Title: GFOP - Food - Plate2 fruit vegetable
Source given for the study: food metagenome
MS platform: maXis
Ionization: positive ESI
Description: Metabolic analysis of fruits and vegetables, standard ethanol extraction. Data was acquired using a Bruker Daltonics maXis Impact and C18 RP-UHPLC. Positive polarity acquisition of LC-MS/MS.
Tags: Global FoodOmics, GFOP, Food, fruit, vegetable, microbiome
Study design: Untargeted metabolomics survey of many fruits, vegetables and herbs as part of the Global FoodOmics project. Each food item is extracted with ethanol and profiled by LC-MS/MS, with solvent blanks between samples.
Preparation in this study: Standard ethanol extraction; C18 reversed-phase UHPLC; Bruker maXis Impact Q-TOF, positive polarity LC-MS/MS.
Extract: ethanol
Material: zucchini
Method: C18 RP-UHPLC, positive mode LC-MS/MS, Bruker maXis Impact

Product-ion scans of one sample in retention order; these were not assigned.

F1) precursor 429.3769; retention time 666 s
m/z: 429.381; 427.314; 411.368; 304.232; 303.233; 219.141; 215.148; 205.124; 201.128; 191.109; 187.112; 179.108; 177.095; 175.113; 166.095; 165.093; 164.117; 163.113; 163.079; 159.119; 151.071; 149.096; 137.099; 135.114
INTENSITY: 0.15; 0.05; 0.05; 0.04; 0.04; 0.08; 0.07; 0.16; 0.07; 0.21; 0.04; 0.05; 0.16; 0.07; 0.09; 1.00; 0.04; 0.19; 0.04; 0.07; 0.04; 0.08; 0.07; 0.04

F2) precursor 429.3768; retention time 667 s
m/z: 429.377; 247.170; 233.155; 219.140; 206.127; 205.124; 201.130; 191.109; 187.114; 178.096; 177.092; 175.113; 166.096; 165.093; 164.084; 163.113; 149.098; 137.096; 136.090; 135.082
INTENSITY: 0.13; 0.02; 0.04; 0.08; 0.02; 0.17; 0.03; 0.12; 0.02; 0.02; 0.12; 0.03; 0.12; 1.00; 0.15; 0.11; 0.09; 0.04; 0.02; 0.03

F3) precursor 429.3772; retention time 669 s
m/z: 429.377; 233.156; 219.140; 206.127; 205.124; 201.129; 191.108; 187.114; 177.129; 177.092; 175.113; 166.096; 165.092; 164.084; 163.113; 149.097; 137.097; 136.089; 135.082
INTENSITY: 0.11; 0.04; 0.06; 0.02; 0.15; 0.03; 0.12; 0.02; 0.02; 0.12; 0.04; 0.11; 1.00; 0.16; 0.11; 0.09; 0.05; 0.03; 0.02

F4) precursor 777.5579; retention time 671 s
m/z: 777.557; 522.316; 521.315; 498.315; 497.314; 185.078; 184.075
INTENSITY: 1.00; 0.03; 0.10; 0.01; 0.06; 0.03; 0.66

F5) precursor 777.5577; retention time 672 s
m/z: 777.557; 522.317; 521.313; 497.314; 339.293; 337.275; 185.079; 184.075
INTENSITY: 1.00; 0.03; 0.11; 0.07; 0.04; 0.04; 0.04; 0.92

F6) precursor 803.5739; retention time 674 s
m/z: 803.573; 800.489; 744.478; 743.468; 681.489; 679.510; 638.484; 637.488; 619.484; 598.495; 597.498; 525.336; 524.328; 523.332; 522.318; 521.313; 501.345; 340.300; 339.293; 337.276; 265.253; 146.985
INTENSITY: 1.00; 0.02; 0.01; 0.02; 0.01; 0.01; 0.01; 0.03; 0.01; 0.01; 0.01; 0.01; 0.04; 0.08; 0.02; 0.08; 0.01; 0.01; 0.03; 0.02; 0.01; 0.04

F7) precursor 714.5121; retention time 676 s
m/z: 712.437; 711.435; 595.477; 587.464; 575.499; 574.497; 573.493; 335.263; 313.278; 304.264; 261.223; 239.238; 135.118; 123.119; 121.103; 95.088
INTENSITY: 0.06; 0.10; 0.03; 0.03; 0.06; 0.46; 1.00; 0.03; 0.05; 0.05; 0.04; 0.08; 0.03; 0.02; 0.03; 0.02

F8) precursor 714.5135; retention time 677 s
m/z: 712.438; 711.434; 617.457; 595.476; 575.499; 574.496; 573.492; 335.263; 313.270; 304.263; 261.222; 239.240; 135.117; 121.102; 119.087; 107.085; 95.087; 93.072
INTENSITY: 0.05; 0.12; 0.03; 0.03; 0.09; 0.41; 1.00; 0.04; 0.02; 0.05; 0.04; 0.03; 0.02; 0.04; 0.02; 0.03; 0.03; 0.03

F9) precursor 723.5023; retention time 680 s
m/z: 723.499; 721.480; 601.523; 600.513; 599.501; 599.424; 598.497; 597.491; 596.479; 595.479; 575.509; 541.468; 523.454; 485.366; 337.277; 317.261; 313.265; 243.208; 183.044; 173.131; 148.997; 147.115; 135.120; 121.101; 109.103
INTENSITY: 0.09; 0.07; 0.03; 0.10; 0.16; 0.04; 0.42; 1.00; 0.07; 0.14; 0.03; 0.11; 0.03; 0.03; 0.06; 0.04; 0.03; 0.03; 0.05; 0.04; 0.11; 0.04; 0.03; 0.03; 0.03

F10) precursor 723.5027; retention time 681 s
m/z: 723.501; 721.491; 601.517; 600.513; 599.504; 599.439; 598.495; 597.492; 596.481; 595.478; 594.450; 576.509; 575.510; 541.472; 524.456; 337.276; 315.232; 263.239; 259.205; 243.213; 183.044; 175.151; 161.131; 159.117; 148.998; 135.117; 109.099; 95.088
INTENSITY: 0.13; 0.08; 0.03; 0.06; 0.14; 0.05; 0.43; 1.00; 0.09; 0.29; 0.04; 0.03; 0.03; 0.08; 0.03; 0.02; 0.03; 0.03; 0.04; 0.04; 0.04; 0.03; 0.04; 0.03; 0.19; 0.03; 0.03; 0.03

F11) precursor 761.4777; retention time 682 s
m/z: 761.477; 759.459; 758.480; 746.480; 745.478; 653.479; 639.496; 638.479; 637.480; 636.472; 635.471; 633.443; 632.500; 621.476; 620.476; 619.472; 613.490; 589.460; 571.473; 467.256; 439.225; 357.242; 317.214; 313.269; 301.218; 277.181; 183.043; 148.999
INTENSITY: 0.70; 0.09; 0.05; 0.07; 0.12; 0.06; 0.07; 0.06; 0.23; 0.37; 1.00; 0.06; 0.03; 0.04; 0.03; 0.12; 0.03; 0.06; 0.03; 0.03; 0.03; 0.04; 0.03; 0.04; 0.05; 0.06; 0.03; 0.32

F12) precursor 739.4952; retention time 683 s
m/z: 739.493; 737.446; 736.486; 720.471; 719.470; 693.456; 629.443; 615.450; 614.491; 613.488; 612.438; 611.436; 600.511; 599.508; 596.482; 595.474; 594.463; 593.458; 574.490; 573.490; 481.201; 461.265; 415.224; 277.219; 277.185; 179.146; 164.010; 148.998
INTENSITY: 0.08; 0.69; 0.13; 0.16; 0.40; 0.12; 0.08; 0.07; 0.25; 0.59; 0.37; 1.00; 0.15; 0.41; 0.10; 0.22; 0.12; 0.30; 0.09; 0.15; 0.06; 0.06; 0.06; 0.16; 0.08; 0.05; 0.27; 0.30
